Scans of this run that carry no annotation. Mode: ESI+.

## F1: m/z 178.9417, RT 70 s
m/z: 97.994, 98.994, 100.073, 101.002, 102.996, 107.000, 109.104, 109.993, 117.997, 123.019, 132.007, 132.939, 132.962, 134.059, 134.959, 138.000, 139.964, 146.003, 147.002, 162.973, 164.054, 177.162
rel_int: 6, 6, 6, 100, 6, 9, 7, 16, 7, 7, 7, 6, 8, 7, 9, 10, 8, 7, 7, 13, 8, 7

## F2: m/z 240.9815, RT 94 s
m/z: 95.087, 119.960, 121.101, 137.039, 139.109, 143.188, 145.100, 162.974, 163.087, 163.977, 164.102, 176.971, 178.992, 179.104, 179.960, 180.981, 181.118, 197.938, 199.068, 207.947, 211.999, 239.127
rel_int: 12, 10, 10, 10, 11, 11, 12, 100, 11, 11, 10, 10, 9, 13, 12, 35, 9, 9, 9, 10, 10, 16

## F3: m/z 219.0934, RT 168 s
m/z: 99.045, 105.066, 112.990, 121.098, 127.981, 132.050, 142.047, 143.055, 144.045, 158.082, 158.975, 161.057, 162.975, 163.112, 173.132, 187.040, 197.972, 200.097, 201.115, 206.091, 212.088, 217.104
rel_int: 35, 37, 33, 33, 34, 34, 38, 40, 38, 45, 34, 50, 37, 33, 48, 34, 35, 35, 35, 38, 44, 100

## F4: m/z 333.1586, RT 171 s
m/z: 106.077, 109.065, 111.079, 127.046, 133.116, 135.075, 136.037, 157.103, 193.093, 202.064, 205.129, 213.127, 224.965, 255.123, 256.172, 295.227, 297.192, 303.126, 315.195, 318.137, 331.151, 331.205
rel_int: 22, 21, 21, 21, 32, 19, 23, 20, 20, 20, 20, 35, 20, 21, 20, 22, 37, 25, 24, 20, 100, 40

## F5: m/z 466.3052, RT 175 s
m/z: 143.086, 157.101, 158.079, 159.118, 161.137, 188.089, 209.131, 213.165, 225.167, 227.140, 319.240, 320.688, 337.250, 412.283, 413.281, 430.295, 431.219, 431.296, 448.301, 463.214, 463.267, 464.246
rel_int: 18, 19, 19, 19, 12, 12, 13, 17, 12, 13, 13, 12, 35, 100, 52, 63, 12, 33, 18, 14, 26, 18

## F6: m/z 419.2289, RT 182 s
m/z: 105.071, 125.094, 133.063, 147.082, 165.098, 177.061, 203.104, 217.120, 234.087, 234.120, 251.126, 263.199, 269.142, 319.114, 333.169, 360.689, 362.184, 379.705, 385.229, 390.682, 403.280, 417.222
rel_int: 18, 14, 11, 10, 9, 10, 15, 12, 10, 14, 18, 11, 10, 10, 9, 10, 10, 10, 10, 11, 9, 100

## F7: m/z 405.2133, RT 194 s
m/z: 107.088, 121.068, 169.057, 201.078, 217.123, 220.051, 233.115, 235.132, 242.105, 245.115, 251.128, 252.003, 261.086, 263.160, 269.112, 279.095, 301.142, 321.135, 389.223, 402.227, 403.212, 403.243
rel_int: 11, 12, 11, 18, 13, 12, 12, 11, 12, 21, 14, 11, 16, 15, 11, 15, 12, 11, 14, 14, 39, 100

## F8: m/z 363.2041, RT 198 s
m/z: 112.990, 119.084, 120.047, 147.118, 157.117, 192.107, 200.066, 202.093, 214.087, 227.164, 266.139, 276.132, 293.204, 301.223, 323.188, 324.972, 331.182, 345.242, 349.209, 361.160, 361.199, 361.234
rel_int: 21, 31, 21, 34, 25, 20, 21, 25, 22, 28, 22, 22, 33, 22, 23, 21, 27, 22, 20, 30, 100, 42

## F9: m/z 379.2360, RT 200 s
m/z: 129.067, 135.077, 149.107, 167.107, 175.114, 177.090, 179.069, 206.105, 216.110, 221.113, 232.045, 237.108, 267.162, 270.220, 278.871, 285.155, 293.216, 303.159, 317.210, 361.243, 377.143, 377.229
rel_int: 3, 3, 4, 3, 3, 3, 3, 3, 3, 4, 3, 3, 3, 3, 3, 3, 3, 4, 4, 5, 6, 100

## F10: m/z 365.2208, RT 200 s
m/z: 124.995, 135.087, 149.136, 159.113, 161.095, 170.115, 173.135, 186.086, 186.126, 189.120, 199.147, 203.036, 206.094, 207.094, 215.067, 268.851, 269.093, 307.207, 321.055, 326.089, 363.213, 363.259
rel_int: 9, 8, 11, 8, 10, 8, 8, 8, 8, 9, 8, 8, 9, 14, 8, 10, 10, 10, 8, 8, 100, 15

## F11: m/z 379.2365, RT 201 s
m/z: 86.085, 123.080, 123.118, 125.064, 129.074, 150.095, 155.094, 173.890, 220.143, 221.134, 224.154, 231.142, 239.108, 264.189, 277.175, 285.198, 301.225, 303.121, 366.919, 367.224, 373.779, 377.230
rel_int: 6, 5, 7, 5, 8, 5, 5, 6, 7, 6, 5, 8, 5, 5, 6, 5, 6, 6, 5, 5, 5, 100

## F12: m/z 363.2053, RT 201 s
m/z: 107.090, 135.043, 137.133, 145.991, 165.090, 168.915, 177.069, 179.104, 199.074, 204.091, 210.024, 217.092, 250.215, 265.137, 271.209, 301.284, 310.196, 311.196, 314.689, 317.119, 317.364, 361.214
rel_int: 37, 41, 35, 35, 35, 36, 36, 39, 83, 50, 38, 44, 42, 39, 36, 44, 42, 41, 43, 39, 38, 100

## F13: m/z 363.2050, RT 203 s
m/z: 92.054, 105.073, 127.080, 136.076, 139.074, 158.113, 158.960, 163.153, 167.107, 173.099, 189.161, 211.133, 286.308, 292.174, 305.148, 308.782, 315.191, 317.240, 327.161, 333.164, 361.165, 361.202
rel_int: 54, 58, 49, 52, 55, 49, 51, 51, 56, 56, 53, 53, 56, 58, 58, 51, 86, 60, 60, 54, 57, 100

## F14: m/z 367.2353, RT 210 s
m/z: 121.068, 131.089, 136.081, 139.071, 141.067, 147.119, 162.122, 185.071, 187.105, 191.131, 234.154, 241.161, 251.150, 252.143, 279.066, 287.314, 297.181, 335.236, 339.196, 364.175, 365.229, 365.286
rel_int: 15, 15, 12, 11, 12, 14, 12, 13, 13, 12, 12, 12, 13, 14, 15, 13, 24, 12, 12, 12, 100, 21

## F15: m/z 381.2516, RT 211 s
m/z: 109.102, 123.082, 142.073, 167.962, 182.852, 221.119, 223.136, 225.078, 230.099, 253.046, 280.188, 297.189, 303.224, 318.240, 336.201, 343.240, 350.180, 357.193, 363.254, 367.265, 379.206, 379.245
rel_int: 3, 3, 3, 3, 3, 3, 3, 3, 3, 3, 3, 4, 3, 4, 3, 3, 3, 3, 3, 3, 9, 100

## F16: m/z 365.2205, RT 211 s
m/z: 121.105, 136.990, 147.118, 158.106, 161.097, 163.145, 184.108, 188.034, 199.065, 207.146, 218.898, 223.121, 227.012, 235.168, 245.159, 279.242, 281.195, 282.188, 318.158, 329.252, 345.238, 363.216
rel_int: 71, 83, 70, 78, 81, 68, 70, 68, 71, 81, 84, 80, 70, 81, 81, 70, 75, 75, 84, 68, 100, 100

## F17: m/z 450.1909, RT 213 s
m/z: 106.065, 134.061, 143.073, 161.089, 163.111, 164.028, 193.026, 196.055, 203.107, 237.236, 263.086, 275.094, 276.075, 279.196, 296.185, 299.148, 338.185, 357.211, 375.188, 381.258, 382.259, 393.712
rel_int: 35, 33, 33, 37, 39, 32, 33, 40, 32, 35, 37, 33, 41, 38, 33, 35, 37, 35, 34, 100, 62, 37

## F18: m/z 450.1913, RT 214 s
m/z: 161.095, 183.119, 185.117, 202.129, 212.091, 219.057, 221.074, 222.034, 235.049, 249.918, 263.118, 313.193, 323.148, 327.110, 341.245, 358.247, 367.074, 373.143, 381.263, 381.314, 417.260, 447.274
rel_int: 40, 34, 34, 41, 38, 35, 44, 34, 38, 36, 46, 35, 38, 36, 37, 34, 35, 34, 100, 40, 41, 65

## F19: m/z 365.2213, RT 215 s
m/z: 105.072, 107.085, 130.084, 137.099, 141.069, 143.086, 145.096, 179.071, 183.073, 187.118, 188.040, 208.115, 213.136, 218.116, 227.146, 231.129, 233.058, 242.123, 279.122, 287.167, 290.143, 314.057
rel_int: 69, 66, 79, 82, 68, 69, 69, 73, 75, 82, 70, 72, 70, 68, 68, 73, 69, 75, 100, 96, 66, 76

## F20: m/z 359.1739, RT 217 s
m/z: 122.071, 139.079, 163.127, 165.052, 168.135, 199.119, 208.127, 225.967, 226.949, 253.091, 267.245, 279.192, 282.987, 297.118, 300.814, 319.129, 326.704, 329.167, 329.653, 354.809, 356.191, 357.200
rel_int: 30, 29, 27, 30, 30, 31, 30, 32, 27, 32, 28, 34, 27, 36, 29, 30, 32, 31, 29, 33, 34, 100

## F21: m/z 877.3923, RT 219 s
m/z: 450.202, 451.205, 452.200, 453.203, 454.205
rel_int: 100, 21, 34, 7, 3

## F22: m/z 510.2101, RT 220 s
m/z: 232.083, 240.039, 252.056, 260.092, 295.059, 297.055, 327.041, 336.061, 337.059, 338.053, 350.083, 393.290, 460.182, 461.187, 462.200, 465.189, 466.164, 478.186, 492.210, 493.210, 507.320, 508.260
rel_int: 29, 24, 30, 17, 34, 32, 22, 81, 21, 19, 24, 17, 32, 32, 29, 18, 18, 24, 100, 39, 24, 36

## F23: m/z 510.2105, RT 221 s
m/z: 200.066, 216.061, 231.089, 251.030, 252.059, 260.092, 294.048, 295.058, 297.058, 312.056, 336.061, 337.062, 338.063, 460.185, 461.194, 462.196, 492.209, 493.210, 494.212, 495.218, 508.182, 508.257
rel_int: 14, 16, 29, 20, 16, 19, 17, 28, 15, 15, 56, 28, 29, 30, 17, 19, 100, 25, 23, 22, 15, 25

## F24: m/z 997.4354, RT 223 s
m/z: 231.090, 251.026, 260.089, 295.059, 297.050, 324.063, 336.059, 460.182, 461.188, 462.176, 462.199, 478.188, 478.225, 492.209, 494.213, 507.255, 508.208, 510.223, 511.227, 512.220, 513.224, 514.240
rel_int: 9, 8, 9, 19, 7, 8, 12, 13, 15, 8, 17, 7, 12, 22, 8, 7, 12, 100, 17, 58, 15, 6

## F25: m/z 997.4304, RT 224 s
m/z: 215.049, 218.060, 251.033, 260.084, 295.057, 314.057, 327.047, 336.063, 337.067, 338.064, 460.182, 462.184, 464.192, 490.249, 492.217, 492.260, 494.207, 510.220, 511.229, 512.221, 513.219, 708.406
rel_int: 6, 4, 6, 6, 7, 5, 4, 14, 7, 7, 7, 10, 4, 5, 19, 4, 4, 100, 19, 38, 7, 4

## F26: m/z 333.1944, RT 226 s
m/z: 121.074, 149.017, 155.133, 164.986, 165.080, 179.106, 183.027, 196.002, 203.005, 207.181, 239.143, 251.091, 255.087, 263.073, 273.150, 275.094, 293.213, 300.200, 301.128, 315.156, 325.091, 331.191
rel_int: 43, 41, 48, 48, 41, 45, 48, 43, 41, 45, 60, 44, 52, 42, 41, 44, 44, 43, 43, 100, 52, 57

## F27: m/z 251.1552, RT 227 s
m/z: 76.899, 123.082, 125.095, 131.087, 135.117, 150.020, 162.977, 171.124, 185.006, 185.047, 187.026, 187.121, 190.941, 197.129, 211.110, 214.921, 215.146, 217.100, 225.228, 231.108, 233.130, 249.114
rel_int: 63, 68, 65, 79, 65, 95, 77, 100, 84, 66, 90, 79, 71, 77, 66, 89, 84, 87, 65, 79, 94, 81

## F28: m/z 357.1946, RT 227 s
m/z: 111.046, 123.078, 161.057, 171.087, 193.120, 204.175, 212.167, 222.159, 226.089, 238.182, 241.180, 248.022, 254.156, 259.141, 265.153, 279.188, 300.127, 312.201, 339.204, 342.113, 355.201, 355.281
rel_int: 43, 39, 35, 44, 43, 37, 36, 50, 33, 41, 39, 40, 40, 47, 37, 53, 37, 37, 37, 45, 100, 85

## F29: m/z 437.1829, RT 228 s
m/z: 94.068, 110.975, 135.084, 138.064, 155.023, 164.067, 173.139, 178.095, 190.134, 194.170, 200.045, 212.091, 218.055, 222.161, 284.070, 308.163, 308.197, 357.197, 361.112, 390.229, 404.292, 435.248
rel_int: 34, 34, 32, 33, 45, 32, 34, 34, 33, 32, 39, 34, 53, 32, 100, 32, 32, 38, 32, 32, 32, 50

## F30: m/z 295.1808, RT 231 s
m/z: 106.971, 125.093, 142.123, 147.116, 157.100, 160.132, 161.139, 165.129, 171.102, 177.141, 179.117, 188.152, 205.163, 213.101, 243.209, 252.101, 263.106, 272.890, 277.217, 293.175, 293.209, 293.242
rel_int: 24, 28, 23, 40, 35, 56, 24, 30, 42, 25, 26, 25, 24, 25, 33, 24, 26, 24, 100, 30, 53, 79

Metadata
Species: Cyanobacteria
Instrument: maXis
Study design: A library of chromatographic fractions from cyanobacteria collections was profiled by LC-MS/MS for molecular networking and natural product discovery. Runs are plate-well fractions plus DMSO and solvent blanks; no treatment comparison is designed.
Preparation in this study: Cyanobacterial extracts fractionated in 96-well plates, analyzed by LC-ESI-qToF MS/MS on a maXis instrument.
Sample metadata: method: LC-ESI-qToF MS/MS, maXis
Project: Cyanobacteria
Repository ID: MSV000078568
